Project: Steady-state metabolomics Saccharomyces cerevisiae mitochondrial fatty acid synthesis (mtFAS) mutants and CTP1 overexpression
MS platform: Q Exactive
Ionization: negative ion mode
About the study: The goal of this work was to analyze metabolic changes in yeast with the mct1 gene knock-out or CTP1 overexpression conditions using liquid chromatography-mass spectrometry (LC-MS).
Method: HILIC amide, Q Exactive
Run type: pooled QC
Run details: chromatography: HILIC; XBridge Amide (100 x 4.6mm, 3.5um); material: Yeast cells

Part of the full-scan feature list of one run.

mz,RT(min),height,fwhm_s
194.047,1.91,1.3e6,3
151.026,1.91,1.0e6,6
228.053,1.92,9.7e5,6
82.041,1.93,5.6e6,3
191.058,1.93,3.0e6,55
189.042,1.93,2.3e6,15
470.182,1.93,2.0e6,4
163.040,1.93,1.8e6,7
134.047,1.93,1.1e6,9
416.302,1.93,1.1e6,4
433.317,1.93,3.1e6,2
356.171,1.93,2.8e6,2
419.301,1.93,1.3e6,3
432.189,1.94,7.2e6,2
199.170,1.94,6.9e6,2
243.196,1.94,5.8e6,3
295.228,1.94,2.8e6,3
284.223,1.94,1.8e6,3
473.253,1.94,1.3e6,1
473.245,1.94,1.3e6,1
448.174,1.95,5.3e6,2
221.155,1.95,4.8e6,3
513.122,1.95,4.7e6,2
234.001,1.95,1.9e6,2
473.232,1.95,1.8e6,3
465.168,1.95,1.7e6,7
323.223,1.95,1.1e6,3
106.005,1.95,9.8e5,3
177.042,1.95,2.1e6,48
98.036,1.95,1.2e6,6
206.068,1.95,1.2e6,10
106.049,1.95,1.1e6,5
150.067,1.96,6.5e6,6
82.030,1.96,5.6e6,8
99.020,1.96,4.4e6,2
183.043,1.96,1.1e6,16
174.050,1.96,9.9e5,2
294.179,1.97,5.0e6,3
457.150,1.97,1.2e6,1
491.359,1.97,1.2e6,4
110.976,1.97,5.8e6,3
82.041,1.97,7.2e6,4
227.105,1.97,6.2e6,1
82.030,1.97,5.9e6,1
224.094,1.97,4.9e6,13
251.105,1.97,4.5e6,1
146.047,1.97,3.8e6,4
278.116,1.97,3.2e6,4
238.085,1.97,3.2e6,4
257.116,1.97,3.0e6,2
253.121,1.97,3.0e6,1
227.069,1.97,2.9e6,6
254.116,1.97,2.8e6,2
226.110,1.97,2.7e6,1
165.041,1.97,2.7e6,6
241.121,1.97,2.6e6,1
175.099,1.97,2.6e6,1
162.031,1.97,2.6e6,55
293.127,1.97,2.5e6,1
215.094,1.97,2.4e6,1
91.034,1.97,2.4e6,3
176.094,1.97,2.3e6,5
235.074,1.97,2.3e6,4
276.100,1.97,2.3e6,2
230.068,1.97,2.2e6,5
305.127,1.97,2.1e6,1
475.197,1.97,2.1e6,2
226.085,1.97,2.1e6,4
218.068,1.97,2.1e6,25
151.099,1.97,1.8e6,7
277.095,1.97,1.8e6,1
292.132,1.97,1.8e6,5
228.101,1.97,1.7e6,7
163.099,1.97,1.6e6,8
237.109,1.97,1.6e6,3
188.047,1.97,1.5e6,13
307.142,1.97,1.5e6,9
242.068,1.97,1.5e6,9
271.095,1.97,1.5e6,13
179.094,1.97,1.5e6,3
154.062,1.97,1.4e6,7
266.081,1.97,1.4e6,1
217.109,1.97,1.3e6,2
178.074,1.97,1.3e6,10
162.042,1.97,1.3e6,3
256.095,1.97,1.3e6,2
321.122,1.97,1.3e6,4
203.069,1.97,1.2e6,2
134.047,1.97,1.2e6,3
252.089,1.97,1.2e6,11
202.063,1.97,1.2e6,4
227.094,1.97,1.1e6,6
185.066,1.97,1.1e6,4
189.090,1.97,1.1e6,9
207.089,1.97,1.1e6,5
160.015,1.97,1.1e6,14
225.078,1.97,1.1e6,3
323.138,1.97,1.1e6,4
259.095,1.97,1.1e6,8
137.083,1.97,1.0e6,4
289.095,1.97,1.0e6,2
244.120,1.97,9.9e5,13
152.083,1.97,9.8e5,3
225.053,1.97,9.6e5,2
174.087,1.97,9.4e5,2
472.198,1.98,2.7e6,3
280.132,1.98,2.0e6,1
326.093,1.98,1.7e6,4
279.100,1.98,1.2e6,7
292.095,1.98,1.0e6,8
201.098,1.98,9.8e5,11
311.223,1.98,9.7e5,9
441.337,1.98,5.0e6,4
223.061,1.98,2.9e6,4
463.328,1.98,1.3e6,4
343.285,1.98,1.1e6,5
96.964,1.99,9.7e5,3
175.026,1.99,1.5e6,3
103.018,1.99,1.3e6,4
126.031,1.99,9.5e5,12
249.089,2.00,2.8e6,3
317.127,2.00,1.7e6,4
308.127,2.00,1.7e6,2
257.079,2.00,1.3e6,20
309.122,2.00,1.3e6,7
242.116,2.00,1.3e6,4
172.088,2.00,1.2e6,3
188.066,2.00,1.0e6,5
256.084,2.00,1.0e6,8
95.062,2.00,1.0e6,15
136.892,2.00,6.6e6,2
135.971,2.01,2.7e6,2
129.056,2.01,2.5e6,2
222.765,2.01,2.2e6,2
181.842,2.01,1.9e6,1
224.763,2.01,1.7e6,2
121.030,2.01,1.4e6,2
215.165,2.01,2.4e6,3
245.115,2.01,1.2e6,11
124.056,2.01,9.8e5,5
82.041,2.01,6.1e6,4
82.030,2.01,5.1e6,2
81.046,2.01,3.7e6,9
465.105,2.01,3.0e6,1
467.102,2.01,3.0e6,2
94.005,2.01,1.8e6,19
134.048,2.01,1.4e6,9
281.116,2.01,1.4e6,3
299.026,2.01,1.2e6,5
273.111,2.01,1.1e6,4
256.192,2.01,1.1e6,5
220.084,2.01,1.0e6,9
269.079,2.01,9.6e5,3
442.341,2.02,1.4e6,4
310.142,2.02,9.8e5,2
384.025,2.02,9.8e5,3
285.243,2.03,1.7e6,4
351.218,2.03,1.4e6,2
629.169,2.03,5.4e6,3
489.213,2.03,2.8e6,3
171.139,2.03,2.4e6,3
287.223,2.04,6.0e6,3
420.946,2.04,1.0e6,2
122.040,2.04,1.1e6,6
147.040,2.04,1.1e6,9
209.155,2.05,2.7e6,3
370.083,2.05,9.4e5,2
82.030,2.05,5.7e6,7
135.020,2.05,3.3e6,4
97.005,2.05,2.7e6,4
120.044,2.05,1.2e6,8
145.041,2.05,1.2e6,2
183.952,2.05,1.1e6,5
105.034,2.05,1.0e6,7
163.026,2.05,1.0e6,6
174.050,2.05,1.0e6,6
108.034,2.05,9.7e5,4
121.005,2.05,9.6e5,10
157.124,2.06,6.7e6,3
671.466,2.06,1.5e6,4
187.134,2.06,1.2e6,4
273.234,2.06,1.2e6,3
321.122,2.06,1.2e6,7
253.145,2.06,1.2e6,4
82.041,2.07,5.8e6,2
98.036,2.07,1.3e6,7
114.010,2.07,1.3e6,6
106.005,2.07,1.2e6,4
92.029,2.07,1.2e6,3
101.000,2.07,1.1e6,8
128.026,2.07,1.0e6,11
108.021,2.07,4.9e6,4
106.045,2.07,3.9e6,4
141.021,2.07,3.6e6,6
118.005,2.07,3.6e6,6
145.016,2.07,2.2e6,4
121.028,2.08,3.7e6,4
132.021,2.08,3.1e6,6
124.016,2.08,2.8e6,6
103.018,2.08,1.4e6,6
